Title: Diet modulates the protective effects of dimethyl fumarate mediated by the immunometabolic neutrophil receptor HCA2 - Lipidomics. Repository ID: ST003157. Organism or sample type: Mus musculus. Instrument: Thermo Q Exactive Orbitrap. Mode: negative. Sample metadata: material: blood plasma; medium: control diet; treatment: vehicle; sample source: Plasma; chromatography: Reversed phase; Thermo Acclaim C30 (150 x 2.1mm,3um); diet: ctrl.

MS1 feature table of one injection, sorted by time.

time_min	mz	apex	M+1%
13.49	896.688	2.0e5	58
13.49	1381.863	1.4e5	63
13.49	1562.897	9.4e4	70
13.49	906.589	9.4e4	50
13.49	1449.851	6.7e4	79
13.49	722.517	6.6e4	-
13.49	858.566	5.5e4	-
13.49	1100.842	5.2e4	-
13.49	974.576	5.1e4	85
13.49	940.686	4.8e4	-
13.49	1524.883	4.5e4	71
13.49	1042.566	4.4e4	-
13.49	866.677	3.9e4	-
13.49	1630.883	3.9e4	83
13.49	910.619	3.7e4	-
13.49	926.559	3.6e4	-
13.49	1110.550	3.4e4	-
13.49	994.547	3.4e4	-
13.53	1494.911	4.6e5	82
13.53	988.637	1.0e5	61
13.53	748.532	3.5e4	-
13.53	1056.624	3.2e4	-
13.57	786.570	1.7e5	42
13.57	916.650	1.6e5	64
13.57	529.465	1.2e5	42
13.57	894.665	6.5e4	62
13.57	612.560	5.1e4	-
13.57	525.434	5.0e4	-
13.57	984.636	3.3e4	89
13.57	566.554	3.1e4	-
13.57	854.557	2.8e4	-
13.57	582.884	2.7e4	-
13.61	832.553	5.1e4	47
13.61	632.927	2.9e4	-
13.63	764.564	2.5e5	48
13.63	1198.566	1.8e5	50
13.63	1034.741	8.0e4	57
13.63	1538.503	3.5e4	74
13.63	988.734	3.3e4	-
13.63	812.665	3.1e4	-
